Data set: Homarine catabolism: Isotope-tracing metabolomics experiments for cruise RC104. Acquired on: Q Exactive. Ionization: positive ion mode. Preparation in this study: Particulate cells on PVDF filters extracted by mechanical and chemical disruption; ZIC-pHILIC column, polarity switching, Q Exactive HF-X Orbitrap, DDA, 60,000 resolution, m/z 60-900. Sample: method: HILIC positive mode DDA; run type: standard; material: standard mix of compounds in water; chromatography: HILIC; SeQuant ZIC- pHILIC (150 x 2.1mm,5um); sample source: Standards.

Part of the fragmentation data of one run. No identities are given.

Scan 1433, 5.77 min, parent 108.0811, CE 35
{"Mz": [50.9189, 59.9314, 61.9138, 67.0550, 70.9409, 70.9432, 70.9535, 74.0208, 81.0453, 108.0812],
 "relInt": [1, 1, 1, 1, 1, 1, 1, 1, 6, 100]}

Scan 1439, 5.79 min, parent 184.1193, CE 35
{"Mz": [59.0612, 74.0164, 74.0725, 148.9637, 149.1326, 158.9177, 166.0630],
 "relInt": [100, 62, 61, 55, 58, 59, 57]}

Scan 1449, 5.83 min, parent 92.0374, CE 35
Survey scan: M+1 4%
{"Mz": [52.0190, 56.0873, 64.0372, 65.0268, 74.0993, 92.0374],
 "relInt": [100, 7, 6, 22, 7, 18]}

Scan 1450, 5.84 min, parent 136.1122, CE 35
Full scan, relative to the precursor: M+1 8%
{"Mz": [121.0888, 136.1122],
 "relInt": [2, 100]}

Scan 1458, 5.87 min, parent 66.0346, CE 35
{"Mz": [52.4211, 53.1527, 55.8547, 66.0346],
 "relInt": [3, 3, 3, 100]}

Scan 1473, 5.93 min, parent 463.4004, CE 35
{"Mz": [59.0429, 80.0186, 90.0733, 116.9010, 126.0664, 127.8876, 179.8309, 220.9362, 257.1301, 268.0286, 331.7797, 380.9810, 447.3053, 463.3951],
 "relInt": [27, 28, 26, 27, 100, 32, 29, 92, 30, 29, 29, 38, 29, 40]}

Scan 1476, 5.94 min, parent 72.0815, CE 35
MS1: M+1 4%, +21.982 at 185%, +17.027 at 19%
{"Mz": [53.0393, 55.0550, 57.0581, 72.0815],
 "relInt": [1, 18, 7, 100]}

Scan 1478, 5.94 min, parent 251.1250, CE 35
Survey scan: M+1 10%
{"Mz": [126.0664],
 "relInt": [100]}

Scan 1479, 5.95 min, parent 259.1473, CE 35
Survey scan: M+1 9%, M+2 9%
{"Mz": [55.9804, 74.0358, 74.0842, 131.9184, 159.8621, 171.1166, 173.1324, 175.1122, 192.0884, 199.1486, 204.0636, 213.1637, 215.7541, 216.1596, 217.1583, 230.0751, 231.1745, 241.1579, 242.1169],
 "relInt": [30, 34, 27, 29, 32, 39, 46, 33, 31, 39, 37, 55, 100, 40, 81, 32, 57, 40, 33]}

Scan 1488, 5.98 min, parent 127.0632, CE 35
{"Mz": [83.0610, 84.0644, 85.0515, 109.0593, 110.0433, 127.0634],
 "relInt": [5, 12, 4, 9, 24, 100]}

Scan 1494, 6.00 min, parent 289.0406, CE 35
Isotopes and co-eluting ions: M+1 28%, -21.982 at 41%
{"Mz": [87.9776, 186.1124, 224.0540, 264.0457, 289.0406],
 "relInt": [100, 3, 4, 6, 46]}

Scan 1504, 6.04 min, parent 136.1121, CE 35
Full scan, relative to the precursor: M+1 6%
{"Mz": [121.0888, 136.1122],
 "relInt": [2, 100]}

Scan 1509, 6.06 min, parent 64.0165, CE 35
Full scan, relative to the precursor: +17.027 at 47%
{"Mz": [57.2086, 57.6450],
 "relInt": [98, 100]}

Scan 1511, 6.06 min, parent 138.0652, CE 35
{"Mz": [78.0345, 94.0657, 96.0449, 124.0396],
 "relInt": [8, 71, 100, 43]}

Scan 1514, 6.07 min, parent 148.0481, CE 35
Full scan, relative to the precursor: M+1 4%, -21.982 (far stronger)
{"Mz": [130.0291, 148.0482],
 "relInt": [5, 100]}

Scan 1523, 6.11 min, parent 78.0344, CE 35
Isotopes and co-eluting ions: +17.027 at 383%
{"Mz": [51.0237, 55.9173, 64.2418, 70.9676, 71.1077, 71.1213, 74.1695, 78.0346],
 "relInt": [100, 50, 49, 50, 46, 49, 48, 72]}

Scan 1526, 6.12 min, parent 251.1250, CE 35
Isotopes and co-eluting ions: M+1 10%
{"Mz": [126.0664],
 "relInt": [100]}

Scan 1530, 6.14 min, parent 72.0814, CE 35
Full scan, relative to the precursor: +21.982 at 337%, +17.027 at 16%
{"Mz": [53.0394, 55.0550, 56.0503, 57.0581, 72.0815],
 "relInt": [1, 15, 1, 5, 100]}

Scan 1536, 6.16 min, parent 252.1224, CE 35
{"Mz": [126.0664, 127.0636, 127.0697],
 "relInt": [100, 16, 84]}

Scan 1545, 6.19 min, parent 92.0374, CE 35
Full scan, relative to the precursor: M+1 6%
{"Mz": [52.0190, 54.0513, 65.0268, 65.0393, 67.9915, 68.0282, 68.0516, 73.9409, 82.9053, 92.0375],
 "relInt": [100, 6, 18, 11, 7, 6, 7, 6, 7, 14]}

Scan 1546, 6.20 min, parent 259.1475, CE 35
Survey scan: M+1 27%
{"Mz": [60.0310, 71.0404, 74.0595, 105.0704, 127.0331, 137.9594, 217.1585, 217.9485, 231.1742],
 "relInt": [21, 18, 20, 18, 21, 19, 77, 100, 31]}

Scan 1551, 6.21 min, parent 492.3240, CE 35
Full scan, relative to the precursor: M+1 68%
{"Mz": [57.0706, 69.9822, 80.0441, 99.1323, 118.0505, 133.8842, 206.2645, 215.2182, 215.2314, 250.9163, 251.0470, 273.8683, 282.1347, 302.0007, 307.1097, 363.1711, 406.2423, 419.2340, 451.5235, 475.2968],
 "relInt": [17, 11, 11, 13, 12, 12, 13, 68, 81, 11, 100, 11, 11, 27, 59, 80, 13, 67, 13, 37]}

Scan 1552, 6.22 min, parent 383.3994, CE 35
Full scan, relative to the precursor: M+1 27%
{"Mz": [60.0816, 62.9497, 98.9836, 143.0275, 185.0388, 193.1339, 205.2400, 216.7482, 216.7610, 244.1114, 266.3293, 281.8911, 282.9878, 292.9718, 301.9790, 313.1760, 324.9987],
 "relInt": [33, 11, 10, 12, 14, 55, 10, 20, 78, 100, 10, 11, 30, 22, 14, 18, 19]}

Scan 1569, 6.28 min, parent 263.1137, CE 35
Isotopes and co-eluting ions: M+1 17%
{"Mz": [68.0125, 73.9788, 73.9828, 73.9941, 127.8630, 129.1112, 138.0550, 203.0788, 218.2314],
 "relInt": [8, 10, 9, 10, 8, 8, 100, 9, 53]}

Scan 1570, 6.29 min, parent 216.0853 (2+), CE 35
{"Mz": [53.0393, 57.0706, 72.0814, 77.0392, 95.0497, 96.0531, 105.0452, 142.0038, 142.9964, 144.9932, 159.0305, 160.0230, 216.0856, 218.3530, 218.3659],
 "relInt": [5, 8, 7, 4, 44, 3, 19, 7, 100, 4, 5, 79, 15, 3, 8]}

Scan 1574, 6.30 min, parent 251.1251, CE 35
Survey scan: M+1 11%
{"Mz": [126.0664],
 "relInt": [100]}

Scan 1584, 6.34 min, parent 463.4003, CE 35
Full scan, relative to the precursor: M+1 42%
{"Mz": [126.0664, 157.0299, 165.9207, 188.0247, 193.1542, 226.9152, 371.9468, 463.3976],
 "relInt": [100, 25, 21, 23, 24, 37, 22, 32]}

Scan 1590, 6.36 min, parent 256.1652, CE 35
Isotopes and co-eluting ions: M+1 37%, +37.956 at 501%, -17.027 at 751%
{"Mz": [65.8983, 88.0763, 95.0862, 102.0919, 105.0704, 116.1077, 140.1431, 211.0978, 218.1879, 226.9069, 239.1385],
 "relInt": [59, 100, 60, 77, 48, 60, 47, 49, 46, 56, 77]}

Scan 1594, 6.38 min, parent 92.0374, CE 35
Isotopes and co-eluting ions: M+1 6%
{"Mz": [52.0190, 53.4099, 58.3012, 63.2820, 65.0267, 74.1191, 74.1310, 74.1338, 81.7575, 87.4310, 92.0375],
 "relInt": [100, 7, 8, 9, 32, 9, 9, 8, 8, 8, 10]}

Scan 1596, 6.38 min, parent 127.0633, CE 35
{"Mz": [83.0610, 84.0644, 109.0593, 110.0433, 127.0637],
 "relInt": [5, 12, 9, 22, 100]}

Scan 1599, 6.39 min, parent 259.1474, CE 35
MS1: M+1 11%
{"Mz": [57.0706, 80.0055, 133.1013, 175.1117, 184.9811, 199.1497, 213.1643, 217.1589, 219.0013, 219.0142, 223.0919, 238.9065],
 "relInt": [44, 35, 40, 46, 29, 38, 45, 64, 100, 59, 29, 33]}

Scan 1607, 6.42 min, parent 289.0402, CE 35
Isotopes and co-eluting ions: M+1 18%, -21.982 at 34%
{"Mz": [87.9776, 216.7560, 264.0457, 289.0406],
 "relInt": [100, 7, 5, 38]}

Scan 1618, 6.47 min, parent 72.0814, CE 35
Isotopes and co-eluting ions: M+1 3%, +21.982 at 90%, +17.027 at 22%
{"Mz": [53.0394, 55.0550, 56.0503, 57.0581, 72.0815],
 "relInt": [1, 18, 1, 7, 100]}

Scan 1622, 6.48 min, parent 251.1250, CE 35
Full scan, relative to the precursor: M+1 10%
{"Mz": [126.0664],
 "relInt": [100]}

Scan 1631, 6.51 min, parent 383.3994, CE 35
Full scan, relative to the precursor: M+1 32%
{"Mz": [56.9545, 60.0815, 70.9863, 71.0321, 74.0196, 74.0462, 74.0642, 80.8770, 113.0802, 122.0391, 136.0356, 165.1387, 193.1336, 216.9071, 244.1114, 256.2157, 313.1754, 365.2081],
 "relInt": [12, 15, 13, 12, 14, 12, 16, 16, 11, 13, 14, 15, 88, 100, 32, 13, 18, 15]}

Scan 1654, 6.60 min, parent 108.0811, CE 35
{"Mz": [54.0346, 67.0422, 67.0549, 74.0971, 75.0248, 80.0502, 81.0454, 108.0812],
 "relInt": [1, 1, 1, 1, 1, 2, 23, 100]}

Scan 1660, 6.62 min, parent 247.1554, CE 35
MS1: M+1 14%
{"Mz": [57.0706, 66.9998, 95.9897, 126.0666, 131.0864, 160.0659, 162.0140, 164.1823, 210.8961, 244.2938],
 "relInt": [54, 30, 26, 28, 34, 28, 100, 32, 30, 26]}

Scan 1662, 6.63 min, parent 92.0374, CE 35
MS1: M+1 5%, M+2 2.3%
{"Mz": [52.0190, 65.0267, 77.9887, 92.0372],
 "relInt": [100, 22, 8, 11]}

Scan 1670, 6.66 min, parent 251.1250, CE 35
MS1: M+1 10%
{"Mz": [126.0663],
 "relInt": [100]}

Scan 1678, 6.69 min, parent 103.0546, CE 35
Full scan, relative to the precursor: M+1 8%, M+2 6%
{"Mz": [53.0394, 77.0393, 86.0606, 95.0496, 103.0546],
 "relInt": [1, 1, 1, 17, 100]}

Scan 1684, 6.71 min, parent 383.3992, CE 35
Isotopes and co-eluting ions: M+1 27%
{"Mz": [65.9793, 71.0794, 73.8785, 127.0751, 145.0861, 157.8010, 193.1333, 217.0293, 217.0425, 313.1755, 325.3654],
 "relInt": [12, 14, 12, 12, 17, 12, 100, 35, 68, 36, 14]}

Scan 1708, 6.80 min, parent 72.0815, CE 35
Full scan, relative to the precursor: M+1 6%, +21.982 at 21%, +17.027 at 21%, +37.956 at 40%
{"Mz": [55.0550, 56.0503, 57.0581, 72.0815],
 "relInt": [16, 1, 6, 100]}

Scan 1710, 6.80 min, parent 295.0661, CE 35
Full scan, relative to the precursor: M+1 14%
{"Mz": [126.0552, 127.0583, 138.0551, 139.0583, 159.0278, 169.0691, 187.0797, 277.1111],
 "relInt": [4, 3, 8, 14, 100, 5, 4, 5]}

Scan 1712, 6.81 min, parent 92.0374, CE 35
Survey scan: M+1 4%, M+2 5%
{"Mz": [52.0190, 56.9754, 65.0268, 68.9576, 92.0376],
 "relInt": [100, 8, 22, 9, 21]}

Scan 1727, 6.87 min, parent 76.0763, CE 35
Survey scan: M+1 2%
{"Mz": [58.0659, 59.0737, 76.0764],
 "relInt": [100, 97, 70]}

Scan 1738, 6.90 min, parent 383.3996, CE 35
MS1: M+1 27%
{"Mz": [83.8741, 193.1337, 219.1696, 219.1822, 219.1866, 234.0780, 273.1909, 313.1753],
 "relInt": [21, 100, 66, 32, 22, 25, 21, 22]}

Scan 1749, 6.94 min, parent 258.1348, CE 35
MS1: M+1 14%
{"Mz": [105.0703, 122.0966, 137.0459],
 "relInt": [100, 91, 20]}

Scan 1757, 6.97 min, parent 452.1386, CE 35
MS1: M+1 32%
{"Mz": [64.9561, 73.8753, 75.8924, 89.0604, 159.0279, 208.0574, 220.9373, 226.0680, 239.1489, 244.0791, 247.8458, 268.2785, 272.8836, 304.3037, 316.1002, 321.1376, 365.0122, 433.2700],
 "relInt": [6, 5, 5, 7, 10, 7, 19, 9, 11, 7, 5, 5, 6, 6, 100, 6, 5, 6]}

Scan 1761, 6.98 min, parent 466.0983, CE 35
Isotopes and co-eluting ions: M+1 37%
{"Mz": [61.9238, 77.9267, 87.0683, 96.9784, 97.0287, 136.0619, 137.0461, 170.9696, 214.9161, 312.0491, 330.0599, 357.9460, 460.0388],
 "relInt": [3, 3, 3, 3, 3, 71, 4, 4, 47, 5, 100, 3, 3]}

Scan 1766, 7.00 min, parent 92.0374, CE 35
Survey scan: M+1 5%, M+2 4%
{"Mz": [52.0190, 60.9021, 65.0268, 66.0220, 92.0375],
 "relInt": [100, 7, 26, 9, 10]}

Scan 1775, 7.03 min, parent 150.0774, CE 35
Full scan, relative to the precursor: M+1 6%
{"Mz": [121.0889, 122.0318, 135.1043, 150.0775],
 "relInt": [1, 1, 5, 100]}
